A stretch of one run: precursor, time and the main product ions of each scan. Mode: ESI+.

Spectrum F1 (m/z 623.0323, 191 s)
289.9439:8%;331.9555:11%;351.9598:8%;393.9707:20%;413.9752:12%;415.9689:12%;455.9870:18%;457.9834:7%;475.9948:22%;477.9893:36%;540.0048:100%;541.0115:10%;558.0195:33%;623.0316:89%

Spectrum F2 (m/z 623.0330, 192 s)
289.9429:8%;331.9550:13%;351.9598:11%;393.9698:25%;413.9777:18%;415.9730:12%;455.9852:21%;457.9819:7%;475.9897:21%;477.9907:43%;540.0062:100%;541.0068:16%;558.0138:35%;623.0322:90%

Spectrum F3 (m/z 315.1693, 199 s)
107.0515:12%;149.0209:8%;182.0617:9%;182.0896:9%;195.1147:9%;200.0775:17%;200.1010:15%;201.0675:10%;201.0998:26%;213.1308:8%;232.0903:8%;287.1356:8%;313.2143:18%;315.1710:100%

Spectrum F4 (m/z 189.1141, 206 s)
104.0470:8%;115.0564:9%;119.0489:14%;120.0456:6%;120.0861:10%;133.0673:7%;146.0978:6%;159.0709:6%;159.0958:13%;160.0775:11%;161.0837:7%;176.1336:8%;186.0857:6%;187.0877:100%

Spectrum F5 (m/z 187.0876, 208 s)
102.9588:4%;107.0779:4%;119.0481:13%;120.0464:5%;146.0666:5%;153.0134:4%;159.0881:11%;160.0736:11%;164.1391:5%;172.0323:4%;172.0665:4%;187.0882:100%

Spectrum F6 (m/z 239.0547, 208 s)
121.0315:6%;133.0326:12%;135.0483:15%;136.0508:3%;149.0248:100%;150.0284:8%;151.0323:3%;163.0405:81%;164.0437:9%;207.0275:4%

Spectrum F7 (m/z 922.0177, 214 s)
100.1224:6%;120.0805:8%;279.1070:8%;327.1385:6%;341.1049:7%;359.0784:6%;373.1663:7%;443.2102:6%;513.1548:7%;547.2462:7%;690.1826:7%;789.9951:10%;920.4311:6%;922.0104:100%

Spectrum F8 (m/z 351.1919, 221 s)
96.0532:9%;105.0351:21%;126.0418:7%;175.0965:10%;178.0878:9%;253.0869:8%;282.1306:12%;286.1643:9%;288.2322:8%;304.2299:11%;332.2262:100%;333.1768:8%;333.2269:21%;349.2269:10%

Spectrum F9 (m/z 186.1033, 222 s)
103.0574:9%;118.0697:5%;129.0585:4%;130.0660:13%;144.0690:16%;146.0656:6%;157.0790:5%;159.0914:10%;170.0728:33%;171.0806:55%;172.0814:9%;184.0399:3%;184.0886:13%;186.1045:100%

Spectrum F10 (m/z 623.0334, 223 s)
289.9428:9%;331.9523:12%;351.9626:11%;393.9716:24%;413.9785:16%;415.9702:14%;455.9858:18%;457.9854:7%;475.9899:21%;477.9885:42%;540.0046:100%;541.0062:13%;558.0178:34%;623.0323:85%

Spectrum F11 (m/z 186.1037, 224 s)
103.0561:6%;117.0537:7%;130.0664:20%;131.0729:5%;144.0699:11%;145.0802:5%;155.0574:5%;157.0788:7%;159.0920:11%;170.0716:30%;171.0817:59%;172.0829:7%;184.0874:15%;186.1053:100%

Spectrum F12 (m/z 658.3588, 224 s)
120.0761:4%;126.0323:7%;157.1380:4%;352.1348:5%;362.1450:5%;378.1462:5%;422.1754:5%;533.2780:5%;533.3538:15%;534.3397:7%;616.2578:4%;640.3700:4%;655.3563:4%;658.3614:100%

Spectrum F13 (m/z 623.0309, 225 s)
289.9388:7%;331.9538:13%;351.9614:12%;393.9702:22%;413.9747:14%;415.9701:15%;455.9852:23%;457.9813:9%;475.9921:21%;477.9891:36%;540.0050:100%;541.0077:9%;558.0168:33%;623.0322:90%

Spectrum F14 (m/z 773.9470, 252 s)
319.2393:5%;337.2510:24%;338.2549:6%;462.2654:91%;463.2694:28%;464.2687:8%;480.2758:100%;481.2792:30%;482.2781:9%;498.2865:30%;499.2894:9%;516.2964:10%;517.2999:3%

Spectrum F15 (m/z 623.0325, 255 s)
289.9435:8%;331.9530:13%;351.9615:9%;393.9711:22%;413.9761:14%;415.9720:12%;455.9860:18%;457.9814:6%;475.9936:21%;477.9883:36%;540.0050:100%;541.0091:13%;558.0167:31%;623.0315:99%

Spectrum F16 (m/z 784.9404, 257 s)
319.2397:8%;337.2512:28%;462.2654:100%;463.2711:29%;464.2635:10%;480.2757:85%;481.2821:30%;482.2765:8%;498.2857:23%;516.2954:12%;520.2686:25%;538.2800:98%;539.2828:34%;540.2845:13%

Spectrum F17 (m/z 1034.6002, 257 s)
337.2507:5%;462.2666:41%;463.2696:14%;480.2768:100%;481.2799:31%;482.2779:10%;498.2872:59%;499.2914:20%;500.2889:6%;516.2973:33%;517.3022:11%;1031.5961:35%;1032.5989:23%;1034.6002:5%

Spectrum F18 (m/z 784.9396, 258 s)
337.2513:21%;413.2669:7%;462.2649:84%;463.2698:24%;464.2674:9%;480.2763:81%;481.2816:24%;482.2732:8%;498.2849:21%;516.2980:9%;520.2701:28%;538.2807:100%;539.2839:31%;540.2800:11%

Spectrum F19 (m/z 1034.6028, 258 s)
337.2517:17%;338.2540:5%;462.2666:80%;463.2693:27%;464.2698:8%;480.2756:100%;481.2786:31%;482.2771:11%;498.2858:35%;499.2903:11%;516.2976:15%;517.3023:4%;1031.6010:6%;1032.6034:4%

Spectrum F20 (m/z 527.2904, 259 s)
126.0230:24%;148.0048:86%;227.1429:21%;319.2369:30%;337.2505:58%;338.2574:18%;413.2608:29%;462.2634:100%;463.2690:30%;480.2809:34%;484.2491:51%;502.2603:24%;520.2664:66%;521.2687:21%

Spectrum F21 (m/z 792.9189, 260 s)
337.2454:45%;338.2541:10%;462.2661:100%;463.2696:49%;480.2735:93%;481.2747:40%;482.2807:10%;498.2817:32%;500.2153:18%;516.3149:12%;520.2563:18%;538.2806:62%;539.2734:15%;560.2632:29%

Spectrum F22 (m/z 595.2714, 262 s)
137.0481:3%;147.9986:5%;518.2242:3%;536.2386:4%;538.2896:3%;554.2452:22%;555.2219:6%;555.2519:7%;572.1126:5%;572.2549:100%;573.1662:3%;573.2553:31%;574.2526:10%;593.3413:5%

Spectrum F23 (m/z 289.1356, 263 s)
121.0318:5%;135.0889:6%;147.0460:7%;147.0812:8%;159.1208:9%;161.0603:100%;162.0662:25%;173.0608:27%;185.1331:6%;187.0777:21%;225.1349:8%;226.1284:6%;243.1387:10%;255.2094:6%

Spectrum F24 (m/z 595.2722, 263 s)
148.0083:9%;536.2436:5%;542.2890:3%;554.2422:23%;555.2384:6%;556.2494:3%;560.2745:4%;572.0818:3%;572.2552:100%;573.1555:5%;573.2087:9%;573.2685:26%;574.2535:15%;575.2562:3%

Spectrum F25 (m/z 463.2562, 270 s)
137.0473:20%;153.0415:52%;209.1335:8%;227.1333:11%;234.1267:10%;247.2096:9%;275.1998:9%;291.2121:8%;293.2007:13%;417.2366:17%;445.2398:100%;446.2426:22%;447.2099:8%;463.2527:20%

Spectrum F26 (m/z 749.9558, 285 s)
339.2678:6%;464.2818:100%;465.2847:31%;466.2826:9%;482.2930:17%;483.2913:5%;500.2998:9%;501.3049:4%

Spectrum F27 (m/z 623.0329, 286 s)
289.9448:7%;331.9538:11%;351.9589:9%;393.9688:23%;413.9754:14%;415.9705:14%;455.9875:20%;457.9813:7%;475.9936:21%;477.9895:37%;540.0056:95%;541.0106:12%;558.0173:33%;623.0328:100%

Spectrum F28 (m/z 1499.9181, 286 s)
464.2824:30%;465.2834:7%;482.2897:30%;483.2976:8%;500.3028:100%;501.3076:33%;502.3088:10%;999.6103:75%;1000.6093:44%;1001.6053:17%;1002.6053:6%

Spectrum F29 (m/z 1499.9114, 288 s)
464.2771:47%;465.2833:18%;482.2937:39%;483.2382:5%;483.2932:11%;500.3028:100%;501.3087:35%;502.2500:4%;502.2902:10%;999.4102:3%;999.6132:39%;1000.6071:29%;1001.6183:13%;1002.6180:5%

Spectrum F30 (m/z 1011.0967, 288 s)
462.2678:16%;464.2820:100%;465.2871:24%;466.2883:11%;480.2761:18%;482.2964:51%;483.2904:11%;500.2307:9%;500.3021:39%;501.3019:15%;504.2852:10%;522.2838:85%;523.2874:19%;524.2736:10%

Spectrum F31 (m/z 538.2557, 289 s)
135.1210:11%;148.0049:49%;159.1233:10%;173.1278:11%;187.1455:11%;211.1459:16%;213.1550:11%;253.1970:12%;484.2434:12%;486.2592:18%;502.2535:11%;520.2412:41%;522.2825:11%;538.2483:100%

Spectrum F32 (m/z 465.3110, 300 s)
135.1187:4%;161.1297:3%;169.0777:100%;170.0800:10%;177.1287:5%;184.0727:10%;199.1483:4%;201.1677:5%;227.1789:4%;321.2619:6%;339.2689:4%;414.2938:6%;463.2970:5%;465.3075:40%

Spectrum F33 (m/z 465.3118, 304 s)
145.1042:6%;147.1160:6%;157.1029:7%;159.1188:6%;169.0773:100%;170.0828:8%;173.1366:9%;187.1530:9%;201.1703:8%;216.1820:6%;253.1970:8%;351.2867:10%;369.3147:8%;463.2645:6%

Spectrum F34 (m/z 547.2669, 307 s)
142.9393:100%;160.9530:8%;427.3202:12%;547.2596:29%

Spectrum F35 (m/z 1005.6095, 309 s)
271.2095:7%;351.3013:16%;369.3150:54%;370.3220:16%;387.3242:62%;388.3260:14%;449.2715:36%;450.2763:9%;464.2743:16%;465.2960:7%;467.1728:6%;467.2810:100%;468.2828:26%;469.2791:10%

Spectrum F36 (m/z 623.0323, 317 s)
289.9410:9%;331.9532:10%;351.9550:8%;393.9703:22%;413.9754:20%;415.9718:12%;455.9857:15%;457.9762:9%;475.9918:22%;477.9890:41%;540.0056:100%;541.0095:13%;558.0186:31%;623.0306:94%

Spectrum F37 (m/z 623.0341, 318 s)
289.9453:7%;331.9551:12%;351.9595:8%;393.9676:26%;413.9731:18%;415.9702:16%;455.9856:19%;457.9854:8%;475.9944:20%;477.9891:37%;540.0061:100%;541.0110:11%;558.0161:28%;623.0316:81%

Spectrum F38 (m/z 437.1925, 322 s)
96.0455:2%;139.1107:2%;161.1329:2%;164.0768:2%;184.0712:2%;225.1722:2%;289.2105:2%;296.9604:2%;303.1165:5%;327.2314:2%;403.2691:2%;435.2868:2%;435.3701:2%;437.1919:100%

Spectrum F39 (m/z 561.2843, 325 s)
142.9421:68%;144.9333:4%;148.0065:28%;189.1614:4%;201.1618:3%;357.2303:3%;380.1738:6%;459.3406:3%;506.3376:3%;528.2515:6%;528.3123:18%;529.2994:3%;559.2782:5%;561.2822:100%

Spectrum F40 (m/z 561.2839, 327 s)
142.9394:45%;148.0051:100%;189.1676:6%;201.1648:10%;202.1779:8%;203.1824:7%;215.1730:6%;250.1153:6%;506.3139:28%;507.3340:8%;528.3080:62%;529.3071:12%;546.3160:13%;561.2806:60%

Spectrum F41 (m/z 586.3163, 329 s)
121.0668:6%;130.0727:7%;173.1373:9%;177.1669:6%;187.1453:6%;202.0829:6%;278.1421:7%;287.1078:7%;292.1235:6%;391.9781:6%;429.1776:6%;553.2385:6%;583.4254:12%;586.3173:100%

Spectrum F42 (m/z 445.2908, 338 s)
137.0498:11%;184.0709:5%;211.1423:5%;213.1488:5%;245.0833:6%;266.1437:5%;325.1953:7%;353.1451:5%;361.1580:5%;373.2282:6%;411.2648:12%;445.2931:100%

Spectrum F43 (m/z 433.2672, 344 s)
107.0844:5%;119.0909:5%;137.0499:8%;145.1027:11%;161.1392:4%;184.0704:5%;193.1850:5%;193.2072:4%;388.3319:4%;391.1494:4%;395.3033:4%;416.3613:5%;430.3277:4%;433.2644:100%

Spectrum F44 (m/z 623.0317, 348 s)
289.9453:8%;331.9553:12%;351.9642:11%;393.9706:20%;413.9722:15%;415.9714:13%;455.9921:18%;475.9945:20%;477.9911:43%;478.9848:8%;540.0040:99%;541.0057:14%;558.0170:34%;623.0317:100%

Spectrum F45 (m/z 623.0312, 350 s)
289.9451:8%;329.9580:6%;331.9491:11%;393.9692:16%;413.9735:15%;415.9700:12%;455.9916:15%;457.9868:7%;475.9920:19%;477.9866:37%;540.0092:100%;541.0154:12%;558.0192:31%;623.0308:94%

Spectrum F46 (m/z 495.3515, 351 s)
104.1102:15%;125.0022:10%;128.0634:3%;169.0789:37%;178.9601:5%;183.1234:4%;184.0739:100%;185.0813:8%;215.0475:3%;294.1031:3%;313.2662:3%;337.1355:3%;410.0419:3%;493.3873:4%

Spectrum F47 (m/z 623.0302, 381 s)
289.9394:7%;331.9540:11%;351.9603:10%;393.9717:24%;413.9756:16%;415.9697:13%;455.9839:16%;475.9920:23%;477.9885:34%;478.9883:7%;540.0066:100%;541.0105:13%;558.0145:34%;623.0342:81%

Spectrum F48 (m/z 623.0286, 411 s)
331.9521:14%;351.9638:9%;393.9706:27%;413.9771:17%;415.9690:15%;455.9855:24%;457.9788:10%;475.9956:27%;477.9896:35%;539.9128:9%;540.0071:100%;541.0076:17%;558.0112:36%;623.0322:92%

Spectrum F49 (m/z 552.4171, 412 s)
130.1004:2%;147.1059:2%;164.0596:2%;166.0873:3%;192.9453:2%;342.3024:2%;362.2571:2%;381.1543:2%;407.2153:2%;434.2249:2%;453.2848:2%;550.3449:3%;550.4679:2%;552.4158:100%

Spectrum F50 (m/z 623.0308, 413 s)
329.9620:7%;331.9520:13%;351.9582:8%;393.9730:21%;413.9745:11%;415.9730:14%;455.9875:21%;457.9805:8%;475.9907:25%;477.9861:35%;540.0057:100%;541.0057:15%;558.0150:34%;623.0347:89%

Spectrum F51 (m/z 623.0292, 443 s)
289.9401:14%;331.9501:12%;351.9603:14%;393.9728:18%;413.9808:14%;415.9678:12%;455.9838:22%;475.9953:26%;477.9867:40%;478.9830:8%;540.0027:84%;541.0076:11%;558.0166:38%;623.0308:100%

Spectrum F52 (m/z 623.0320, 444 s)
291.9373:11%;331.9469:13%;351.9617:14%;393.9715:29%;413.9771:14%;415.9477:9%;415.9711:9%;455.9816:18%;475.9878:25%;477.9889:45%;540.0059:100%;541.0094:14%;558.0212:32%;623.0311:93%

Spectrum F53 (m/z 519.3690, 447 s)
112.0823:5%;137.0489:100%;146.0954:6%;161.1231:5%;173.1223:6%;191.1815:6%;239.1860:5%;243.1734:5%;365.2967:5%;383.3271:37%;384.3266:18%;505.2858:5%;517.4100:6%;519.3618:20%

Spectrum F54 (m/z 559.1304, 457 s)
165.0890:5%;184.0843:11%;236.9787:5%;287.0045:6%;298.2353:5%;300.0622:6%;301.0512:6%;559.1243:100%

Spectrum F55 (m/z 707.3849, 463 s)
125.0083:5%;184.0754:100%;269.1452:6%;277.2130:6%;306.2606:6%;327.2213:5%;350.3246:5%;394.2019:5%;508.3098:6%;579.2749:5%;615.3916:6%;633.4681:5%;651.3931:14%;705.5070:16%

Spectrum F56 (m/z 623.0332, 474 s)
289.9418:11%;331.9510:20%;351.9620:12%;393.9717:21%;413.9772:19%;415.9710:19%;455.9893:26%;457.9845:9%;475.9970:27%;477.9916:40%;540.0062:100%;541.0121:11%;558.0189:32%;623.0312:83%

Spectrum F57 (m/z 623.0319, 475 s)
289.9371:12%;311.9494:9%;331.9570:22%;351.9565:9%;393.9705:25%;413.9771:22%;415.9761:11%;455.9851:24%;475.9852:26%;477.9837:53%;540.0013:100%;558.0173:32%;559.0229:9%;623.0288:83%

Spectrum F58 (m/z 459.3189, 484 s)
155.0861:5%;166.0828:5%;184.8945:9%;269.1800:5%;303.1705:5%;321.1685:6%;459.3182:100%

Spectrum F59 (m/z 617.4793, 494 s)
184.8916:47%;226.9454:30%;274.9202:32%;335.1728:33%;335.2215:92%;336.2071:35%;351.9577:38%;455.9992:37%;477.9939:98%;539.9412:73%;540.0046:100%;558.0165:48%;615.3997:45%;615.4543:76%

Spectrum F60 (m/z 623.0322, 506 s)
331.9572:14%;333.9459:11%;351.9615:12%;393.9729:26%;413.9766:15%;415.9726:14%;455.9798:17%;475.9966:29%;477.9915:35%;478.9692:11%;540.0078:100%;541.0148:14%;558.0109:32%;623.0330:72%

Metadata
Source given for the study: animalia
Mass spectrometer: maXis
Preparation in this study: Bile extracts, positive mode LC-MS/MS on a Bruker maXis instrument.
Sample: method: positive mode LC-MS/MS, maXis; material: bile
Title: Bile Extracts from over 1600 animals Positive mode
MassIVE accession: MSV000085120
